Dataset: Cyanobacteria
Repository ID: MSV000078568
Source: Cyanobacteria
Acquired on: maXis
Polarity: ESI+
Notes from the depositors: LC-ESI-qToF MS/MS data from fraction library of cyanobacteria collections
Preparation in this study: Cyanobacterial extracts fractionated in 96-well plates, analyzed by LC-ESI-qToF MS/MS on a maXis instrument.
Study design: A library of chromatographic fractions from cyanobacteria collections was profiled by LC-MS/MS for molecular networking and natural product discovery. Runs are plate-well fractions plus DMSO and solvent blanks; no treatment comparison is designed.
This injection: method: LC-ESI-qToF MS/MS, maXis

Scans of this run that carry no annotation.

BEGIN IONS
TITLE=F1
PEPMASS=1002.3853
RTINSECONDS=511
430.2117 8
501.1412 7
690.2943 9
713.2198 11
870.2642 7
883.3164 8
901.3514 8
904.2865 8
922.3742 7
938.3785 7
940.3553 13
941.3402 7
941.3902 13
952.3458 9
957.3789 8
970.3475 7
984.3799 23
985.3677 8
986.3788 13
987.3530 9
987.4124 7
1002.3809 100
END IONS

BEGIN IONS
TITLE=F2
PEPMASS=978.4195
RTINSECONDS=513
173.1270 3
176.9739 4
226.9528 5
281.1094 3
287.2046 4
398.2423 4
444.9515 4
459.1259 3
526.6696 3
659.1741 3
808.2593 3
877.3561 5
878.4025 3
879.3248 4
916.4373 4
960.4166 3
961.3864 5
961.4967 4
961.5931 3
973.8574 3
974.4078 4
978.4143 100
END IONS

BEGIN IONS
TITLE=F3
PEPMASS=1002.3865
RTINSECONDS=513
305.0522 12
709.2475 14
713.2194 13
771.2366 12
787.2639 25
788.2596 26
789.2635 13
832.2144 13
853.2518 13
901.3279 12
902.3172 18
904.2689 13
940.3743 22
940.4095 16
941.3780 12
968.3635 15
984.3673 25
984.4724 12
985.3751 41
986.3582 13
987.3465 12
1002.3800 100
END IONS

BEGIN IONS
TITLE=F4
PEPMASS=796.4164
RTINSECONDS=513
137.0932 13
206.1515 11
246.1526 10
334.2040 12
352.2039 14
388.2838 12
394.2287 13
430.2231 13
561.2875 12
563.2891 19
572.3008 13
613.3442 12
746.3837 10
747.4093 11
748.3685 12
778.4020 100
779.4086 29
780.4037 40
782.4070 12
793.5355 13
794.5438 15
796.4111 60
END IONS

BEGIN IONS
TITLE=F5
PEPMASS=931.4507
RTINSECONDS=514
878.4047 4
879.4084 4
909.4369 6
910.4289 9
911.4258 6
926.4424 9
927.4474 85
928.4443 100
929.4463 41
931.4420 4
END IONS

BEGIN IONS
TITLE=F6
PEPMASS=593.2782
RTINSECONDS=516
237.1222 2
277.1786 2
317.1858 2
433.2303 3
447.2251 4
449.2349 2
461.2295 3
464.2111 2
505.2160 7
533.2552 8
534.2601 7
535.2562 5
540.3674 2
562.7401 2
564.2359 2
566.2712 3
570.1623 3
573.3268 2
590.2312 3
590.6342 2
591.2679 2
593.2737 100
END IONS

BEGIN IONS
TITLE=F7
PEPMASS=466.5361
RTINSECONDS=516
96.0435 8
120.0655 10
154.1209 10
172.0243 10
197.0196 11
220.1173 21
239.0274 15
242.2924 7
260.0790 9
277.0810 11
278.0836 10
306.1757 8
321.1507 9
329.1541 12
330.6534 7
336.1551 11
370.1487 13
395.1897 7
431.1963 7
455.7288 11
461.1788 8
466.5321 100
END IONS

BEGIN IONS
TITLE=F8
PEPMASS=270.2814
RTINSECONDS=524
125.0938 7
136.1177 5
183.1182 6
192.7924 6
228.1258 4
257.1666 6
263.9092 6
270.2791 100
END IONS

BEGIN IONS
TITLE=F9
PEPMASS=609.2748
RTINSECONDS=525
105.0698 9
187.1664 10
251.1921 9
313.2060 14
325.1684 9
342.1510 11
435.2191 12
477.2286 14
478.2284 14
479.2397 12
534.1150 12
534.2572 10
536.2354 17
550.2574 60
551.2611 15
552.2605 11
564.1614 31
566.1518 12
582.1653 13
607.2534 17
607.4120 11
609.2668 100
END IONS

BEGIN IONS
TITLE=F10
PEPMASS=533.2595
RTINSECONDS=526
165.1555 8
181.1173 7
203.1049 8
258.1591 7
279.2329 14
280.2252 7
342.6776 7
413.3426 7
465.3380 10
486.2049 11
487.2550 15
488.2595 8
501.2153 16
505.2125 7
515.2432 33
516.2444 13
517.2490 17
530.5350 11
531.2811 10
531.3803 10
531.5200 7
533.2528 100
END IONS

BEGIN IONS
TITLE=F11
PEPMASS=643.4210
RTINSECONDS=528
149.1028 10
159.0796 12
165.1251 17
173.0564 10
229.1281 11
229.9483 10
243.0984 18
257.1095 10
257.1350 10
258.0709 9
259.1260 12
277.1359 11
313.2134 10
415.2436 10
429.3011 24
429.3320 18
438.1853 14
513.3571 15
529.3446 12
621.7520 12
641.4098 12
643.4139 100
END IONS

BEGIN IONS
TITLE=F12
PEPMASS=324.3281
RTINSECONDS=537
114.8982 3
135.1175 4
136.1205 4
140.1505 3
154.0326 3
156.1401 3
170.1552 6
184.1706 7
191.1817 3
195.1740 6
209.1822 5
212.2299 3
213.1906 3
247.2428 7
265.2527 10
283.2618 9
284.2959 5
285.1181 3
298.1339 3
321.2127 4
322.2116 4
324.3270 100
END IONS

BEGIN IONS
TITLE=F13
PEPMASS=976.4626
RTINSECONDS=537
133.0957 3
198.1155 4
341.1186 3
410.2672 3
473.2769 3
566.2432 3
686.3366 4
687.3013 3
694.4785 3
875.4198 6
914.4436 3
944.4247 3
946.4533 4
958.4587 6
959.4466 4
960.4745 4
962.5277 3
964.5341 3
973.4843 3
973.5422 4
974.4947 4
976.4596 100
END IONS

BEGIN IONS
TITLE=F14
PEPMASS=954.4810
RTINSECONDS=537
395.0448 8
405.2084 9
423.2201 11
601.2126 8
603.2394 9
624.2121 9
653.2899 10
703.3333 9
889.4370 9
904.4336 15
905.4517 9
918.4137 10
922.4805 9
932.4167 10
933.4104 11
936.4696 9
949.4286 11
950.4303 100
951.4269 57
952.4248 29
952.5337 11
954.4803 81
END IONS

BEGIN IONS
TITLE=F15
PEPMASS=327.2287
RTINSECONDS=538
109.0045 6
137.1321 6
155.0244 8
163.1492 7
169.0973 6
171.1384 7
172.9884 6
177.1621 9
195.1793 6
210.1962 7
233.2314 6
243.2138 7
251.1151 11
265.2523 9
286.1704 6
286.3185 6
299.2650 9
324.3261 10
325.1953 6
325.2615 6
325.3308 23
327.2274 100
END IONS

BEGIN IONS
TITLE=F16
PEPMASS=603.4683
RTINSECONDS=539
142.9395 15
223.1548 15
279.1208 17
304.2605 15
321.1372 16
321.2115 52
328.2339 16
339.2178 48
366.2314 16
456.2141 18
460.2204 23
489.2680 17
492.1954 15
505.2215 27
522.6222 16
533.2524 100
534.2620 20
535.2643 86
564.4136 17
589.2625 19
601.4007 22
601.5288 19
END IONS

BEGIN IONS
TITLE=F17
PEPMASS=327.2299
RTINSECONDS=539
113.0937 5
123.1140 7
127.0423 6
142.1337 6
162.0297 6
197.1328 7
225.1746 6
227.7652 13
241.0487 6
247.2586 7
253.2465 5
254.2578 5
263.2368 8
266.2539 6
281.2445 22
284.2943 9
286.6852 6
294.2829 6
294.6996 6
299.2557 10
324.3234 8
327.2268 100
END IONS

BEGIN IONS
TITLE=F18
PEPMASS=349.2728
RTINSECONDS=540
147.1189 4
149.0199 4
151.1117 5
183.0993 5
207.1399 6
213.1230 6
237.1130 4
268.0669 5
275.2305 4
290.1969 7
293.2255 5
295.2293 6
305.2431 6
333.7039 8
347.2507 6
349.2698 100
END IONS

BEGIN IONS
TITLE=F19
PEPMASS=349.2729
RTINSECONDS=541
105.0680 6
143.0799 6
151.1145 6
207.2091 6
208.1412 6
223.1757 7
253.1173 7
264.1167 6
274.1163 6
320.6881 9
347.1765 7
347.2536 11
349.2711 100
END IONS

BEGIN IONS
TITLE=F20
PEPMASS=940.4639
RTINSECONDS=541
277.0817 9
287.1679 9
296.2567 8
409.1981 8
521.1971 9
554.2287 9
596.2302 8
618.8627 9
641.2716 9
695.3275 10
707.3175 10
808.3335 15
890.4227 17
891.3987 8
922.4431 9
923.4686 9
936.4084 16
936.4521 9
936.5251 13
936.5922 9
937.4141 10
940.4557 100
END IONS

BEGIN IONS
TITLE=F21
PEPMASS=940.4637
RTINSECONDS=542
217.0611 13
226.9488 16
314.2773 12
321.1234 14
377.1668 14
391.2092 11
508.2142 15
519.1981 19
657.2794 12
689.3092 14
708.3279 12
770.3105 21
808.3477 21
810.3355 13
890.4204 15
923.4489 32
936.4120 22
936.4880 14
937.4368 30
938.3969 20
938.4471 14
940.4551 100
END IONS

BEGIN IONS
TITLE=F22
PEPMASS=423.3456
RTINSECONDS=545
179.1413 7
216.9233 6
220.7771 7
220.9339 6
263.1378 7
288.9281 9
314.2243 8
321.2125 6
325.2772 6
337.2627 8
343.1947 7
344.1706 8
355.1278 6
356.2050 6
381.2943 7
389.1336 7
403.2910 6
420.3250 7
421.2463 6
421.2842 6
421.7567 7
423.3463 100
END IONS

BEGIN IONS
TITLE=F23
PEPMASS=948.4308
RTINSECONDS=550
158.9638 3
299.1162 3
480.8689 3
517.2435 3
682.4187 3
685.3448 3
706.3460 3
707.3409 3
747.3248 6
770.8738 3
829.3646 3
848.3469 3
886.4373 4
904.4194 4
930.4055 4
930.5085 3
931.4094 3
931.4720 4
936.4669 4
945.5397 4
946.4000 4
948.4222 100
END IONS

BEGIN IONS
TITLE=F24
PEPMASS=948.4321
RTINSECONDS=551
158.9740 3
173.1532 3
318.9365 3
465.1022 3
575.2230 3
673.2884 4
741.4500 4
753.4034 3
847.3810 6
849.3425 4
886.3945 4
886.4352 4
898.4399 3
900.5078 4
901.7955 3
916.3873 5
930.4275 9
930.5248 4
931.4230 4
936.4515 3
946.4272 4
948.4258 100
END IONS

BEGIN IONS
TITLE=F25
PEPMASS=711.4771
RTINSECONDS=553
133.1109 12
243.1794 9
288.9273 8
329.2331 8
352.2366 8
390.2995 11
441.2524 8
521.3395 9
524.2745 11
554.3451 9
560.4375 10
578.4374 16
581.7737 10
635.4056 8
647.4441 8
664.4372 8
675.4451 8
682.5548 8
688.8136 8
707.5476 8
709.4600 8
711.4722 100
END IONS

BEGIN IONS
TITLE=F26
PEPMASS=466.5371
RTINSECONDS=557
115.9608 3
122.9753 4
124.9785 3
137.0974 3
157.0881 4
183.0461 3
186.2289 3
193.1192 3
221.1351 3
240.2715 3
242.2833 7
251.1236 4
252.1180 4
272.1202 3
282.3123 3
332.0166 4
375.8886 3
392.4502 4
397.1757 3
421.3580 3
464.3161 3
466.5351 100
END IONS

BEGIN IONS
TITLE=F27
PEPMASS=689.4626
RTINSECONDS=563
120.0594 9
145.0983 12
147.0780 8
161.0564 8
259.1294 21
371.1528 10
402.3035 8
413.1978 8
457.3246 51
458.3398 10
459.3334 11
471.3134 8
557.3863 25
558.4008 8
611.1920 8
618.4064 10
669.3621 9
669.4481 8
669.8189 8
670.4526 11
686.4076 8
689.4572 100
END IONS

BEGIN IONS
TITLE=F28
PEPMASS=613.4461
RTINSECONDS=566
123.1251 7
158.9641 7
226.9522 13
262.1503 7
393.2302 8
407.9515 7
490.3202 7
497.3705 10
514.4553 7
535.2863 6
578.9066 8
581.4191 10
582.4218 10
582.9000 6
585.7549 7
595.4374 13
610.3412 7
610.6412 7
611.3889 15
611.4312 7
611.4775 7
613.4459 100
END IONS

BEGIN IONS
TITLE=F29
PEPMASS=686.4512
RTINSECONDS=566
149.0589 23
175.0728 21
192.1078 24
229.9331 27
233.1217 24
259.1303 46
302.2193 21
317.1575 30
340.2141 24
386.1782 23
389.3015 22
457.3281 100
458.3319 28
497.3565 22
539.3624 23
554.2513 26
557.3864 57
659.4653 21
683.4373 30
684.4396 35
684.4962 33
686.4483 94
END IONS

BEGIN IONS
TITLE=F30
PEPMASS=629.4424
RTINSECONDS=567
166.1290 5
186.1225 5
217.1163 5
229.1210 8
235.1346 5
259.2230 6
261.1448 10
359.2224 8
364.2647 5
403.2727 5
427.3183 6
429.2959 11
443.3157 6
553.3802 9
580.3871 6
595.4351 7
596.4330 5
597.4202 9
611.4244 11
612.4453 7
626.4036 7
629.4395 100
END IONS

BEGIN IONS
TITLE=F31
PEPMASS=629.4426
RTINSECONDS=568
151.0418 2
160.0902 2
177.0905 2
229.1175 7
261.1473 6
288.9190 3
341.2123 4
359.2230 3
428.2934 3
429.2962 9
430.3007 7
513.3450 2
579.3978 5
580.4032 3
594.4164 3
595.4338 9
597.4138 7
611.4286 4
612.4378 4
627.3716 2
627.4214 6
629.4377 100
END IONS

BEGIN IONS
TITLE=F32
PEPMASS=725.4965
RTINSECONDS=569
108.0425 4
156.0245 8
227.9637 4
348.2513 4
349.2596 5
391.1257 4
421.2304 5
461.2948 5
481.2892 15
522.3125 4
564.4586 5
565.4572 6
592.4578 12
593.4562 11
610.4585 9
611.4677 6
629.0979 4
685.4251 4
691.8465 4
707.4676 4
723.2470 4
725.4896 100
END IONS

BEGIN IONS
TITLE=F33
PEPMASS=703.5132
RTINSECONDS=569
134.0461 12
138.9019 10
172.0995 10
184.0718 12
222.2177 12
226.9508 19
238.2175 13
266.2116 31
284.2279 39
302.2326 24
328.2820 12
340.1995 10
382.2166 12
430.9121 15
498.9017 25
552.4598 14
553.4638 23
570.4728 100
571.4719 31
573.4847 13
699.6066 11
703.5098 41
END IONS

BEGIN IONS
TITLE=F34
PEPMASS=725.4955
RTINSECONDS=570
90.9787 2
156.0278 6
267.1922 2
342.2285 5
348.2464 3
349.2556 5
350.2307 2
350.2605 3
362.9427 2
380.2807 3
546.4542 3
564.4542 8
574.4348 4
592.4586 6
592.5561 2
593.4532 3
686.8246 2
703.3309 3
707.4824 2
723.3641 3
723.5311 3
725.4911 100
END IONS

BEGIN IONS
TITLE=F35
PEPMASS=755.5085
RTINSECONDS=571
203.0359 8
216.9186 12
274.1223 8
335.3164 9
369.1043 8
423.1684 10
433.2372 9
473.3056 9
477.2886 8
594.4656 11
596.5352 8
622.4661 10
623.5009 8
640.4734 37
641.4873 12
682.0865 8
687.4781 8
710.1772 8
723.5729 8
749.3445 11
751.4980 8
755.5023 100
END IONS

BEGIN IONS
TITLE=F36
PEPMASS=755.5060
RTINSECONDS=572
190.0827 8
225.1595 8
226.9497 9
251.2204 8
262.9464 7
330.3095 8
341.2422 8
353.1752 8
362.9230 7
369.2455 7
486.8531 8
568.4335 7
640.4766 22
641.4815 17
665.4318 9
707.9455 8
711.3385 8
718.4955 9
720.3478 8
737.4850 13
740.4090 10
755.5024 100
END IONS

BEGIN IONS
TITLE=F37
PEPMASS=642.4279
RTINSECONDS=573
56.9542 11
226.9443 14
253.0875 15
361.2689 10
373.2825 11
385.2387 10
421.2288 9
429.2899 17
473.6982 9
520.1658 13
521.7148 10
575.1852 13
579.4984 10
593.1926 13
625.2148 32
626.2114 12
627.2332 11
631.2886 11
639.4154 28
639.9595 19
640.4127 10
642.4197 100
END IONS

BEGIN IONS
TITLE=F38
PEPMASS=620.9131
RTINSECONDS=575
145.0980 13
175.1330 13
177.1129 14
265.9618 11
277.1351 11
281.2452 13
416.8757 23
420.8822 11
455.7493 13
475.3462 12
478.2230 12
505.2376 11
531.2443 13
543.8882 13
576.3797 11
609.4305 13
611.3776 12
613.7567 12
618.4604 19
618.5143 26
619.2664 12
620.9080 100
END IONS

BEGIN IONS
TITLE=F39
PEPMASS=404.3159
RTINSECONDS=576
119.0910 6
128.9902 5
147.0756 7
161.1344 5
183.1156 6
185.1167 5
245.1916 7
304.2741 6
310.2744 7
315.1027 8
329.2485 7
339.2458 6
348.9696 6
358.8986 6
365.3125 6
383.3376 5
384.3345 9
398.2980 6
401.3407 7
402.2038 6
402.3427 12
404.3124 100
END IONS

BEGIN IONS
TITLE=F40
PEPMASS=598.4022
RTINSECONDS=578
193.1577 5
226.9484 8
231.0936 6
243.9469 7
256.1373 6
281.2695 6
288.9242 6
343.2353 8
395.2301 6
430.9204 6
478.2638 6
521.4309 6
562.3919 7
587.4153 6
587.9088 7
588.3981 6
588.9267 6
595.2925 7
595.3827 8
595.4680 6
596.4387 11
598.3972 100
END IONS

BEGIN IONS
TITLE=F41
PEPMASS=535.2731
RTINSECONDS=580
140.0532 5
142.9389 5
144.0905 5
158.9579 5
181.0420 6
313.3449 5
360.4073 5
405.2017 9
419.1894 5
419.2306 8
420.2169 5
435.2494 9
436.2541 7
447.2132 8
448.2002 8
462.2375 5
471.7939 5
486.4179 5
506.2382 5
507.2709 17
508.2750 11
535.2661 100
END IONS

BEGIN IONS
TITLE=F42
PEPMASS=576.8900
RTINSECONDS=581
151.1139 8
158.9662 10
169.0916 7
192.9772 7
210.1291 7
238.9210 9
251.0183 9
283.1977 7
296.7045 9
308.8170 7
331.1307 10
337.9631 10
339.2375 8
392.3378 7
402.2826 7
507.3333 9
573.3449 10
573.9092 12
574.3963 8
574.9038 8
575.2574 7
576.8826 100
END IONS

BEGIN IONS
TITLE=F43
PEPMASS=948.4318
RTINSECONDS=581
158.9614 8
179.1780 5
191.1434 4
206.1101 4
226.9528 8
297.1405 4
340.2065 4
362.9154 4
455.0196 6
608.9305 5
659.2936 4
747.3268 5
805.5076 5
817.5721 4
827.7496 5
848.3256 6
931.4345 6
944.5378 4
945.0201 5
945.5396 7
946.5520 6
948.4249 100
END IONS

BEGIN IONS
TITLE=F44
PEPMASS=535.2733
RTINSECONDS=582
109.0625 8
162.9938 6
176.9923 8
300.1498 9
330.0349 8
335.0977 7
346.2754 7
420.2283 9
434.2043 6
434.2407 7
435.2477 9
447.2172 22
461.2368 6
463.2840 8
507.2711 10
508.2819 13
528.7905 7
532.3868 10
532.5391 9
533.2544 11
533.3998 10
535.2680 100
END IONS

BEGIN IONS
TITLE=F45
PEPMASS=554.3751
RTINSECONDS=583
105.0721 7
119.0847 7
151.1537 7
158.9668 6
226.9532 6
283.3060 6
294.9360 7
315.7181 9
358.7898 10
367.0204 9
385.2173 7
420.8797 6
469.3576 6
489.3255 6
501.8188 8
543.3718 16
543.8792 9
545.6555 9
551.3651 18
551.8854 7
552.3608 7
554.3723 100
END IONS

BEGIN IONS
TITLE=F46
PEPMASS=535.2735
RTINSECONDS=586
217.9497 5
329.2400 5
434.2451 6
435.2519 5
447.1830 5
447.2231 12
449.2011 5
465.2162 8
491.1927 5
492.2607 5
505.2519 8
507.2605 7
508.2698 13
509.2859 5
509.3174 5
523.2629 5
532.3589 76
532.5284 9
532.8597 36
533.3068 5
533.3574 19
535.2688 100
END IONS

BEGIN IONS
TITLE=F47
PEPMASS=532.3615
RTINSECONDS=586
149.0904 9
151.0775 9
165.0891 8
177.1048 8
254.1468 9
261.2293 9
320.6838 10
424.8197 8
435.2526 13
447.2083 11
461.2173 8
471.8043 8
506.2723 8
507.2791 19
515.4891 8
522.3801 10
527.1579 9
529.8252 10
529.8687 8
530.3558 8
530.5240 10
532.3577 100
END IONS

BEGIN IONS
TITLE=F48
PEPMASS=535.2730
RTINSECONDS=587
220.9539 7
292.9019 6
410.2860 6
434.2396 9
435.1987 7
435.2491 9
436.2505 10
437.2563 8
447.2246 12
448.2414 6
455.2277 6
462.2340 6
465.2141 6
466.2273 6
507.2711 17
508.2723 7
532.3578 66
532.5260 9
532.8577 30
533.2496 10
533.3586 15
535.2712 100
END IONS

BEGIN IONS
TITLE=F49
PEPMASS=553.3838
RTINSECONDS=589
93.0846 8
151.1095 8
161.1294 7
173.1402 7
247.2840 9
289.1135 7
301.2131 7
330.7335 7
347.2653 7
393.1554 8
443.2363 8
482.2979 7
498.1382 8
537.3422 8
540.4698 7
542.9202 8
550.6354 7
551.3256 24
551.5012 8
551.5969 7
551.8320 8
553.3815 100
END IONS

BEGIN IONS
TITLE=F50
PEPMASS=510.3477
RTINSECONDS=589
197.0464 6
256.2660 6
283.3191 6
303.2440 7
337.1012 6
338.1873 7
374.8815 7
421.9088 6
427.7829 7
446.8975 6
463.8030 6
467.1823 7
474.4455 6
492.5418 7
507.2989 7
507.3449 7
508.3158 7
508.3994 6
508.5447 100
508.5818 34
508.8267 7
510.3430 41
END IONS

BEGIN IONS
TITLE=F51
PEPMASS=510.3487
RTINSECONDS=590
157.0899 12
185.1325 9
188.1013 17
221.1341 7
303.1947 8
314.2476 10
364.2069 7
374.8843 7
380.2751 8
399.2667 10
429.2236 8
459.4575 8
477.4705 7
489.8125 8
492.5250 8
493.4265 8
499.3522 10
507.8430 7
507.9971 7
508.3318 11
508.5467 82
510.3419 100
END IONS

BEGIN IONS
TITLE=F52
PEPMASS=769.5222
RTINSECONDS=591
165.0505 9
195.0073 10
226.9467 18
264.1610 13
362.9185 15
431.7590 10
445.2192 10
495.3159 9
523.3397 8
525.2764 11
526.2757 9
535.7964 8
566.8864 10
608.5029 18
634.8899 13
654.4952 9
655.4998 12
666.4174 8
679.5124 9
705.4849 9
767.5143 10
769.5172 100
END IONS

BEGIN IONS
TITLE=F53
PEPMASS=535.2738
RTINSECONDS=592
226.9453 11
271.1220 6
350.1112 6
405.1986 6
433.1979 7
438.2635 8
443.8264 6
447.2242 14
448.2243 9
463.2932 6
469.0113 7
476.2322 7
506.2263 12
507.2563 6
508.2818 8
532.3604 23
532.4346 6
532.5402 11
532.8863 7
533.2469 10
533.3506 17
535.2695 100
END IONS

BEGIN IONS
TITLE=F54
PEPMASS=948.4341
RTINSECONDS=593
158.9641 17
226.9544 13
266.1027 10
271.2273 8
291.1337 10
332.9157 12
438.1809 9
472.9077 9
488.2160 8
583.2915 8
702.8512 9
708.4020 8
776.3271 9
846.3422 10
848.3324 16
849.3282 16
884.9205 9
900.5114 9
927.5319 11
930.4146 11
946.4495 40
948.4247 100
END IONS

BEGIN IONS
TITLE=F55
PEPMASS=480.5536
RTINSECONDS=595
133.0883 7
138.0540 7
140.0699 6
155.0885 6
166.0442 7
194.9287 5
201.0105 7
209.0465 6
231.2111 6
241.0858 6
258.2848 7
339.9234 5
365.1917 8
372.1770 5
384.3185 6
441.3306 6
459.1211 5
466.3904 6
478.4478 5
478.5424 12
480.5483 100
END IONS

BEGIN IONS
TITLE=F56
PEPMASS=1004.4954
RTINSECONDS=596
106.9487 4
137.0595 4
191.1460 4
226.9496 5
285.1269 4
420.8947 4
463.2450 5
715.3340 4
716.3409 4
729.4673 5
757.4556 4
788.8076 4
789.2715 4
838.9864 4
942.4731 11
943.4775 4
972.4464 5
973.4806 4
986.4819 6
987.4814 4
990.6203 5
1004.4877 100
END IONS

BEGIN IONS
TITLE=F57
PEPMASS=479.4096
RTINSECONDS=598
101.0574 15
111.1109 13
115.9582 11
138.0633 13
150.9820 14
186.9514 13
197.0573 15
226.9459 11
240.9683 15
254.2832 16
256.2609 11
288.9235 12
288.9574 14
339.2490 12
382.4052 12
392.1019 16
399.2933 16
400.2778 12
435.2982 16
476.3801 12
477.3270 12
479.4047 100
END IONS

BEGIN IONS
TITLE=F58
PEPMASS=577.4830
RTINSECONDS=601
139.0360 8
149.0520 7
158.9605 6
173.1274 6
187.1126 7
219.1656 6
226.9520 14
329.3711 6
347.3031 6
385.0263 6
418.3363 6
448.2499 6
493.2033 7
495.3758 7
508.2193 5
528.4399 6
529.2957 7
573.5146 9
574.4157 5
574.4884 6
575.4539 11
577.4820 100
END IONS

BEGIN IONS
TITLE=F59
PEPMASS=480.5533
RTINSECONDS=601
143.1468 5
239.1469 6
254.2460 5
283.2527 6
349.3050 5
355.2854 5
380.1371 5
391.0046 5
410.7833 5
419.2241 5
427.3146 5
442.3369 5
444.2979 7
460.8855 5
465.4126 7
473.4196 6
476.8206 7
477.3533 5
477.3887 8
478.4130 5
478.5213 10
480.5497 100
END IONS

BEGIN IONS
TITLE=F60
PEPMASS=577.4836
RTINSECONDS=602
158.9609 6
195.1183 5
239.1498 6
252.0958 5
284.2180 5
306.9083 5
336.9154 5
349.2119 5
374.8820 7
442.8661 7
461.0519 6
463.2810 5
503.2333 6
508.4523 6
511.6930 6
531.1285 5
556.3159 6
574.4106 8
574.9068 5
575.4024 11
575.4097 12
577.4821 100
END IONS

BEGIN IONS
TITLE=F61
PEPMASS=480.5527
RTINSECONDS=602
99.0471 6
156.9484 7
174.9363 5
196.1343 6
199.0380 4
242.2900 7
256.3095 5
415.7107 6
441.2992 6
443.3543 4
477.2376 5
477.3985 5
480.5497 100
END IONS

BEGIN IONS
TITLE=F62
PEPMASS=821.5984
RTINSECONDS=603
135.0518 9
226.9494 11
288.9276 11
290.1158 11
299.0925 12
346.7869 9
372.9648 9
404.9184 10
413.2707 17
450.3664 8
505.2523 12
547.0129 10
578.2556 9
580.1810 10
608.8721 9
691.1450 10
775.4124 9
800.9002 11
803.4394 9
815.9290 8
818.4835 9
821.5956 100
END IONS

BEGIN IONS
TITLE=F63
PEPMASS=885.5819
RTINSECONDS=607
413.2657 38
414.2669 12
493.4185 4
494.5637 9
495.2996 100
495.5732 5
496.3022 31
497.3062 8
549.2491 5
591.2556 5
608.2632 6
609.2688 14
610.2720 6
885.5732 6
END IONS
